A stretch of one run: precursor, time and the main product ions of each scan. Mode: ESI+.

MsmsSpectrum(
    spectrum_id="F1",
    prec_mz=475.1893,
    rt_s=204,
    peaks=[
    (399.1703,100),
    (339.1437,34),
    (383.1478,27),
    (475.1878,22),
    (400.1757,22),
    (443.1615,21),
    (413.1476,12),
    (261.0975,12),
    (441.1411,9),
    (340.1508,9),
    (341.1252,8),
    (415.1555,6),
    (356.1841,6),
    (177.0255,6),
    (473.1740,6),
    (301.1169,5),
    (274.9887,5),
    (226.1009,5),
    (401.1844,5),
    (419.1587,5),
    (133.0719,5),
    (375.9450,5)
]
)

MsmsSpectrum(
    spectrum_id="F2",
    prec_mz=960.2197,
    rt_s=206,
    peaks=[
    (644.0128,100),
    (341.1981,60),
    (339.1826,50),
    (645.0120,16),
    (340.1846,14),
    (357.1978,8),
    (342.2036,8),
    (358.1981,5),
    (343.2057,4)
]
)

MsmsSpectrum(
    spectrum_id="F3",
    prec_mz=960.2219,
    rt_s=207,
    peaks=[
    (644.0117,100),
    (339.1821,66),
    (341.1985,52),
    (340.1868,17),
    (342.2025,11),
    (357.1930,10),
    (645.0168,9),
    (343.2104,5),
    (358.1999,5)
]
)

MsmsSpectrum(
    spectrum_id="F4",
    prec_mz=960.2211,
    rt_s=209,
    peaks=[
    (644.0119,100),
    (339.1838,59),
    (341.1987,53),
    (645.0139,18),
    (357.1933,16),
    (342.2007,16),
    (340.1865,14),
    (343.2207,7),
    (226.9354,5)
]
)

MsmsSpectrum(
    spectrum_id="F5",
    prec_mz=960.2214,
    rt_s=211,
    peaks=[
    (644.0096,100),
    (341.1985,89),
    (339.1835,60),
    (342.2007,16),
    (357.1944,15),
    (340.1843,12),
    (343.2137,10),
    (645.0146,10),
    (358.1953,6)
]
)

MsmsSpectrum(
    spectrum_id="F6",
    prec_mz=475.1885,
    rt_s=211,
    peaks=[
    (415.1295,100),
    (355.1081,40),
    (416.1300,29),
    (356.1042,10),
    (157.0576,6),
    (399.1660,6),
    (188.8988,6),
    (280.0276,4),
    (401.1468,4)
]
)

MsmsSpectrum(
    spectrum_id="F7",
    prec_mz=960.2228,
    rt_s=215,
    peaks=[
    (644.0118,100),
    (339.1835,84),
    (341.1960,38),
    (340.1872,15),
    (645.0119,15),
    (357.1951,13),
    (343.2113,11),
    (342.2024,10),
    (325.2097,5)
]
)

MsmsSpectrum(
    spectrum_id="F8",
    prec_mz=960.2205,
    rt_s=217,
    peaks=[
    (644.0088,100),
    (341.1984,45),
    (339.1805,39),
    (340.1855,19),
    (342.2035,16),
    (645.0191,14),
    (357.1917,9)
]
)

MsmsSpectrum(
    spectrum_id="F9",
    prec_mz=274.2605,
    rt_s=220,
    peaks=[
    (274.2582,100),
    (106.0561,14),
    (256.2452,14),
    (84.9276,9),
    (158.9001,6),
    (176.9170,5),
    (177.0046,5),
    (107.0559,5),
    (257.2487,5),
    (88.0419,4),
    (186.9030,4),
    (164.8935,4),
    (194.9129,4),
    (211.0080,4),
    (212.9294,4),
    (174.8769,4),
    (214.8998,4),
    (200.8829,4),
    (232.9177,4)
]
)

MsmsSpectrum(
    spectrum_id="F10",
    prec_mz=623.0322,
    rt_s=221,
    peaks=[
    (623.0319,100),
    (540.0038,88),
    (477.9850,32),
    (558.0148,29),
    (393.9635,19),
    (475.9899,19),
    (455.9826,16),
    (415.9659,12),
    (413.9704,11),
    (331.9431,11),
    (541.0054,10),
    (351.9503,7),
    (289.9305,6),
    (457.9785,6),
    (478.9844,4),
    (269.9225,4),
    (290.9139,4)
]
)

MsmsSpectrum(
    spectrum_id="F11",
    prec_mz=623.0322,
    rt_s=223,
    peaks=[
    (623.0325,100),
    (540.0040,81),
    (477.9858,30),
    (558.0150,26),
    (475.9890,19),
    (393.9626,18),
    (455.9824,16),
    (413.9704,12),
    (415.9657,11),
    (541.0070,8),
    (331.9433,8),
    (351.9503,7),
    (457.9789,5),
    (289.9308,5),
    (353.9471,4),
    (373.9570,4)
]
)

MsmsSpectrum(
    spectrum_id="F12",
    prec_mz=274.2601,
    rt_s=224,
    peaks=[
    (274.2589,100),
    (256.2512,24),
    (88.0429,9),
    (84.9269,8),
    (158.9031,8),
    (106.0575,7),
    (102.0613,7),
    (257.2518,4),
    (230.2291,3),
    (98.9398,3),
    (131.0567,3),
    (80.9997,3),
    (171.0113,3)
]
)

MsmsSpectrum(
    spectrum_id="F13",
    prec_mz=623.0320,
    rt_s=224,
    peaks=[
    (623.0325,100),
    (540.0043,86),
    (477.9845,32),
    (558.0157,26),
    (393.9628,20),
    (475.9898,19),
    (455.9821,16),
    (413.9695,14),
    (415.9651,12),
    (331.9424,10),
    (541.0065,10),
    (351.9507,7),
    (289.9290,6),
    (457.9784,5),
    (353.9456,4),
    (478.9812,4),
    (373.9567,4)
]
)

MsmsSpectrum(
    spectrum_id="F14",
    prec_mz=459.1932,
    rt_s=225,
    peaks=[
    (427.1661,100),
    (367.1427,33),
    (428.1694,28),
    (325.1295,9),
    (368.1460,8),
    (399.1712,7),
    (384.1449,5),
    (383.1742,5),
    (459.1949,5),
    (429.1715,5),
    (355.1783,5),
    (297.1324,5)
]
)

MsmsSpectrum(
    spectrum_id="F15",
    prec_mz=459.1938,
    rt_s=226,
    peaks=[
    (427.1661,100),
    (367.1426,34),
    (428.1695,29),
    (325.1295,9),
    (368.1458,9),
    (355.1782,7),
    (399.1702,6),
    (203.0490,5),
    (384.1449,5),
    (429.1733,4),
    (297.1317,4)
]
)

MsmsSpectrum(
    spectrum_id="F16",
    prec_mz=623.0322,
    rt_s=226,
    peaks=[
    (623.0317,100),
    (540.0035,77),
    (477.9844,28),
    (558.0139,25),
    (475.9887,16),
    (393.9632,16),
    (455.9828,13),
    (415.9665,11),
    (413.9700,10),
    (541.0063,9),
    (331.9427,8),
    (351.9514,6),
    (457.9751,5),
    (289.9301,4)
]
)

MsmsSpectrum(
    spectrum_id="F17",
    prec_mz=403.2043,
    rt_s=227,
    peaks=[
    (237.1454,100),
    (265.1441,98),
    (283.1554,89),
    (311.1525,83),
    (195.0959,71),
    (181.0803,54),
    (255.1570,51),
    (169.0794,39),
    (131.0578,38),
    (223.0932,38),
    (213.0718,37),
    (183.0944,33),
    (155.0622,32),
    (247.1313,30),
    (157.0772,30),
    (197.1113,28),
    (145.0758,28),
    (293.1395,27),
    (199.0891,26),
    (209.1133,26),
    (171.0589,26),
    (312.1557,26),
    (159.0550,25),
    (232.1080,25),
    (171.0938,24),
    (209.0769,24),
    (143.0627,23),
    (238.1523,23),
    (196.0988,22),
    (187.0898,22),
    (147.0543,22),
    (149.0712,21),
    (182.0859,21),
    (241.1058,21),
    (105.0389,21),
    (223.1308,20)
]
)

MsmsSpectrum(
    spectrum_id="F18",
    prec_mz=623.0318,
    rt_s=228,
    peaks=[
    (623.0320,100),
    (540.0037,86),
    (477.9853,30),
    (558.0159,26),
    (475.9892,18),
    (393.9622,18),
    (455.9823,14),
    (413.9705,12),
    (415.9667,11),
    (541.0059,10),
    (331.9440,9),
    (351.9507,7),
    (457.9779,6),
    (289.9295,5),
    (353.9454,5),
    (395.9598,4),
    (291.9249,4),
    (373.9568,4)
]
)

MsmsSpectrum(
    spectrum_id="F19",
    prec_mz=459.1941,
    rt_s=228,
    peaks=[
    (427.1661,100),
    (367.1429,32),
    (428.1703,22),
    (368.1478,9),
    (297.1319,9),
    (325.1302,9),
    (399.1731,8),
    (247.0754,7),
    (459.1967,6),
    (355.1790,6),
    (261.0917,4),
    (203.0462,4),
    (384.1495,4)
]
)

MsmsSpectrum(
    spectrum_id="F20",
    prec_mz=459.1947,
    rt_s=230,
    peaks=[
    (427.1673,100),
    (367.1438,39),
    (399.1689,31),
    (459.1889,28),
    (325.1335,22),
    (383.1780,21),
    (428.1699,19),
    (140.0434,18),
    (457.1790,17),
    (247.0754,16),
    (397.1531,12),
    (368.1468,11),
    (355.1782,11),
    (400.1451,9),
    (401.1665,8),
    (385.1607,7),
    (356.1860,7),
    (203.0475,7),
    (381.1602,7),
    (339.1494,7),
    (195.0989,6),
    (285.0923,6),
    (173.0733,5),
    (188.9014,5),
    (384.1545,5),
    (400.1794,5),
    (429.1736,5),
    (441.1859,5),
    (297.1369,5),
    (298.1334,5),
    (205.0580,5),
    (357.1898,5),
    (157.0770,5),
    (301.1296,5),
    (355.1473,5),
    (383.1401,5)
]
)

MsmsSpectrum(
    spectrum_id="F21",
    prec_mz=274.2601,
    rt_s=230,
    peaks=[
    (274.2599,100),
    (256.2480,22),
    (88.0430,8),
    (214.8994,7),
    (254.2310,7),
    (158.9039,6),
    (102.0601,6),
    (106.0556,6),
    (140.8904,5),
    (210.9355,4),
    (84.9257,4),
    (176.9148,4),
    (212.2182,4),
    (133.0710,4),
    (257.2548,3),
    (98.0289,3),
    (192.9211,3)
]
)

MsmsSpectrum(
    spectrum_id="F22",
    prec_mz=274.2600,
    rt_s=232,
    peaks=[
    (274.2600,100),
    (256.2486,24),
    (106.0562,11),
    (88.0440,9),
    (254.2291,9),
    (255.2339,5),
    (84.9288,4),
    (70.0269,4),
    (162.8992,3),
    (194.9137,3),
    (184.9408,3),
    (272.2431,3)
]
)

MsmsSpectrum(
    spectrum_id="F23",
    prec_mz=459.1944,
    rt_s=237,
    peaks=[
    (247.0780,100),
    (383.1742,46),
    (381.1601,31),
    (399.1706,30),
    (399.1356,28),
    (189.0676,22),
    (459.1928,21),
    (175.0150,17),
    (384.1755,16),
    (248.0823,15),
    (441.1866,13),
    (187.0529,12),
    (140.0418,8),
    (400.1337,8),
    (135.0524,7),
    (400.1742,7),
    (442.1806,7),
    (143.0585,6),
    (457.1737,6),
    (339.1782,6),
    (382.1630,6),
    (281.1361,6),
    (301.1255,6),
    (339.1448,6),
    (397.1900,5),
    (119.0582,5),
    (218.0736,5),
    (93.0354,5),
    (353.1620,5),
    (401.1414,5),
    (159.0543,5),
    (193.0791,5),
    (147.0522,5),
    (141.0422,5),
    (205.0650,5),
    (249.0850,5)
]
)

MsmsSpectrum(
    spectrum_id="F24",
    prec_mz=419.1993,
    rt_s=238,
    peaks=[
    (327.1463,100),
    (309.1351,70),
    (281.1405,66),
    (299.1516,35),
    (211.0911,28),
    (253.1437,27),
    (201.0704,26),
    (169.0777,26),
    (235.1322,25),
    (159.0563,23),
    (263.1271,22),
    (163.0503,22),
    (267.1216,22),
    (328.1489,21),
    (173.0350,19),
    (239.0874,18),
    (201.1065,18),
    (211.1296,18),
    (147.0558,18),
    (239.1232,18),
    (95.0174,18),
    (229.1042,18),
    (179.0552,16),
    (133.0377,16),
    (119.0560,15),
    (359.1759,15),
    (143.0600,15),
    (185.0747,15),
    (181.0789,14),
    (135.0551,14),
    (183.0582,14),
    (225.1484,14),
    (313.1681,14),
    (155.0585,13),
    (221.0777,13),
    (211.0555,13)
]
)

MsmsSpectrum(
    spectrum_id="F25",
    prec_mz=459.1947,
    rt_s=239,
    peaks=[
    (247.0788,100),
    (383.1733,55),
    (399.1345,31),
    (189.0669,28),
    (399.1713,27),
    (381.1627,26),
    (248.0816,22),
    (187.0527,20),
    (459.1932,19),
    (140.0412,17),
    (382.1596,13),
    (400.1714,12),
    (355.1750,11),
    (339.1490,11),
    (441.1781,11),
    (159.0578,9),
    (397.1526,9),
    (400.1386,9),
    (384.1750,9),
    (442.1856,9),
    (339.1187,8),
    (175.0173,8),
    (217.0636,8),
    (427.1683,7),
    (149.0357,7),
    (241.1055,6),
    (91.0219,6),
    (301.1293,6),
    (349.1270,6),
    (199.0562,6),
    (147.0548,5),
    (218.0708,5),
    (353.1319,5),
    (95.0154,5),
    (167.0465,5),
    (130.9735,5)
]
)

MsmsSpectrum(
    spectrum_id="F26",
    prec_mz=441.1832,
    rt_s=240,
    peaks=[
    (381.1575,100),
    (441.1809,88),
    (382.1618,24),
    (383.1657,15),
    (309.1350,10),
    (223.0909,8),
    (349.1300,8),
    (189.0266,7),
    (203.0575,6),
    (419.1605,6),
    (135.0177,6),
    (166.0455,6),
    (425.1925,6),
    (142.0495,6),
    (327.1383,6),
    (137.0319,6),
    (269.1010,6),
    (354.8646,6),
    (365.1627,5),
    (304.9182,5),
    (337.1745,5),
    (359.1796,5),
    (223.1266,5),
    (299.1494,5),
    (338.8909,5),
    (213.0716,5),
    (172.1007,5),
    (204.9162,5),
    (213.1525,5),
    (384.1770,5)
]
)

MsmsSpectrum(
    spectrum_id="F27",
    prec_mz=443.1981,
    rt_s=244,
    peaks=[
    (383.1743,100),
    (443.1989,73),
    (384.1788,16),
    (425.1831,15),
    (351.1449,11),
    (365.1624,9),
    (173.0759,5),
    (385.1814,5),
    (366.1666,4)
]
)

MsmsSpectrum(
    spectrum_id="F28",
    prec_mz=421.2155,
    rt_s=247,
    peaks=[
    (311.1523,100),
    (283.1559,94),
    (329.1645,51),
    (301.1670,43),
    (255.1581,42),
    (195.0963,34),
    (185.1112,32),
    (181.0805,32),
    (265.1437,29),
    (183.0964,28),
    (241.1058,27),
    (165.0676,26),
    (223.0936,26),
    (143.0605,25),
    (237.1477,25),
    (157.0775,23),
    (312.1547,22),
    (227.0892,22),
    (293.1394,20),
    (199.0900,19),
    (213.1081,19),
    (177.0686,19),
    (284.1602,18),
    (169.0779,18),
    (241.1423,16),
    (155.0613,16),
    (147.0546,16),
    (259.1158,16),
    (145.0749,16),
    (273.1706,16),
    (171.0940,15),
    (149.0719,15),
    (267.1591,14),
    (163.0507,14),
    (213.0747,13),
    (173.0730,13)
]
)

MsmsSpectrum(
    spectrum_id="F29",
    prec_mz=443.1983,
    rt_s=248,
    peaks=[
    (443.1986,100),
    (383.1737,79),
    (384.1771,18),
    (365.1626,9),
    (425.1864,4),
    (401.1865,4),
    (283.1533,4),
    (237.1472,3),
    (385.1813,3),
    (159.0555,3)
]
)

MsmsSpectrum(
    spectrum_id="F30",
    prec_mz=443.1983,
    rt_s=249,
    peaks=[
    (443.1979,100),
    (383.1745,41),
    (384.1790,9),
    (339.1801,2),
    (365.1617,2),
    (385.1777,2),
    (415.2045,2)
]
)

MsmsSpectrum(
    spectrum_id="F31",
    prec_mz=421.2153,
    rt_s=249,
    peaks=[
    (283.1548,100),
    (311.1530,68),
    (329.1635,63),
    (195.0965,36),
    (255.1592,32),
    (265.1443,31),
    (183.0944,24),
    (284.1605,24),
    (237.1473,23),
    (185.1100,22),
    (157.0784,22),
    (301.1671,22),
    (213.1081,21),
    (181.0781,21),
    (223.0907,21),
    (241.1061,20),
    (293.1396,20),
    (185.0764,20),
    (227.0890,20),
    (165.0685,19),
    (199.0931,18),
    (169.0804,18),
    (312.1562,17),
    (347.1756,16),
    (135.0536,15),
    (171.0589,15),
    (197.1120,14),
    (241.1420,14),
    (287.1506,13),
    (267.1566,13),
    (171.0945,13),
    (330.1682,12),
    (131.0584,12),
    (175.0552,12),
    (147.0550,12),
    (215.0504,12)
]
)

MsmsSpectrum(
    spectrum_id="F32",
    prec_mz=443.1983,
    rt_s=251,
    peaks=[
    (443.1984,100),
    (383.1749,24),
    (384.1774,5),
    (355.1748,3),
    (232.9103,3),
    (149.0721,3),
    (415.2014,2),
    (339.1828,2),
    (356.8789,2),
    (131.0589,2),
    (357.1627,1),
    (209.0649,1),
    (334.1552,1),
    (105.0069,1)
]
)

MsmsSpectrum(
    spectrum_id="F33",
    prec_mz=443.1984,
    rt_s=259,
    peaks=[
    (443.1981,100),
    (383.1744,95),
    (247.0775,25),
    (206.0719,24),
    (384.1776,24),
    (272.1239,21),
    (187.0517,16),
    (369.1570,13),
    (428.1742,13),
    (368.1508,8),
    (273.1306,8),
    (425.1864,7),
    (365.1635,5),
    (111.0144,4),
    (370.1632,4),
    (108.0251,4)
]
)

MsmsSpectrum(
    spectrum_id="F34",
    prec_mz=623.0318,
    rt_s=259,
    peaks=[
    (623.0317,100),
    (540.0038,79),
    (477.9855,28),
    (558.0147,24),
    (475.9905,15),
    (393.9631,15),
    (455.9828,15),
    (415.9655,12),
    (413.9694,11),
    (331.9432,10),
    (541.0064,9),
    (351.9502,6),
    (289.9303,4),
    (457.9771,4)
]
)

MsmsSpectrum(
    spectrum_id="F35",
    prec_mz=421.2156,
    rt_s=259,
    peaks=[
    (111.0141,100),
    (139.0128,18),
    (311.1496,15),
    (283.1557,12),
    (215.0885,10),
    (169.0770,10),
    (329.1638,9),
    (197.0765,7),
    (225.0745,6),
    (241.1068,6),
    (112.0175,6),
    (133.0728,6),
    (187.0896,5),
    (243.0854,5),
    (143.0597,5),
    (161.0714,5),
    (147.0540,4),
    (195.0950,4),
    (177.0691,4),
    (217.1053,4)
]
)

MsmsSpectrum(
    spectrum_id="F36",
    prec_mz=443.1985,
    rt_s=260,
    peaks=[
    (443.1986,100),
    (383.1745,65),
    (247.0781,39),
    (206.0726,36),
    (272.1237,36),
    (187.0515,30),
    (369.1581,24),
    (428.1734,22),
    (384.1782,17),
    (273.1304,15),
    (368.1509,14),
    (111.0143,13),
    (425.1884,7),
    (108.0241,7),
    (207.0757,6),
    (248.0808,5),
    (285.1331,5),
    (370.1613,5),
    (365.1642,5),
    (205.0639,4),
    (429.1769,4),
    (188.0547,4),
    (228.1301,3),
    (120.9981,3),
    (401.1846,3),
    (283.0772,3),
    (341.1672,3)
]
)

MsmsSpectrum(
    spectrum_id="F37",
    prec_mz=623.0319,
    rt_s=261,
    peaks=[
    (623.0318,100),
    (540.0040,76),
    (477.9846,26),
    (558.0147,24),
    (475.9901,15),
    (393.9630,14),
    (455.9835,13),
    (415.9661,10),
    (413.9710,10),
    (541.0056,10),
    (331.9424,6),
    (351.9499,5),
    (457.9775,5),
    (289.9299,4),
    (353.9443,4)
]
)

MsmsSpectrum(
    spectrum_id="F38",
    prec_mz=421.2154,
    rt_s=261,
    peaks=[
    (111.0143,100),
    (139.0132,15),
    (112.0181,13),
    (243.0850,10),
    (197.0774,9),
    (283.1531,9),
    (311.1544,8),
    (143.0602,7),
    (171.0927,6),
    (329.1646,6),
    (145.0751,6),
    (213.1087,6),
    (215.0892,5),
    (151.0477,5),
    (225.0708,5),
    (105.0384,5),
    (83.0140,4),
    (153.0295,4),
    (361.1929,4)
]
)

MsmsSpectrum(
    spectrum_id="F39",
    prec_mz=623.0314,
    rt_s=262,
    peaks=[
    (623.0317,100),
    (540.0036,84),
    (477.9852,33),
    (558.0157,28),
    (393.9627,22),
    (475.9890,20),
    (455.9818,17),
    (413.9693,13),
    (415.9659,11),
    (331.9429,10),
    (541.0048,9),
    (351.9503,7),
    (289.9309,6),
    (457.9772,6),
    (353.9457,5),
    (478.9835,5),
    (291.9250,4),
    (290.9157,4),
    (395.9578,4),
    (352.9370,4),
    (333.9382,4),
    (373.9572,4)
]
)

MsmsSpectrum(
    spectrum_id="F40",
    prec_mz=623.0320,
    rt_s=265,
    peaks=[
    (623.0320,100),
    (540.0041,85),
    (477.9846,32),
    (558.0156,26),
    (393.9633,19),
    (475.9891,18),
    (455.9821,16),
    (413.9688,12),
    (415.9678,11),
    (331.9434,10),
    (541.0058,9),
    (351.9502,7),
    (457.9766,6),
    (289.9319,4),
    (290.9140,4),
    (333.9381,4)
]
)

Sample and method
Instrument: maXis
Preparation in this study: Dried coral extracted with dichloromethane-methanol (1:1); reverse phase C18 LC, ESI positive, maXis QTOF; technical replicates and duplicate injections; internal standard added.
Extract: dichloromethane-methanol (1:1)
Method: C18 reverse phase, ESI positive, maXis
Material: cembrane diterpene reference compounds
Run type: standard
Dataset: Sarcophyton coral samples from Palau
Tags: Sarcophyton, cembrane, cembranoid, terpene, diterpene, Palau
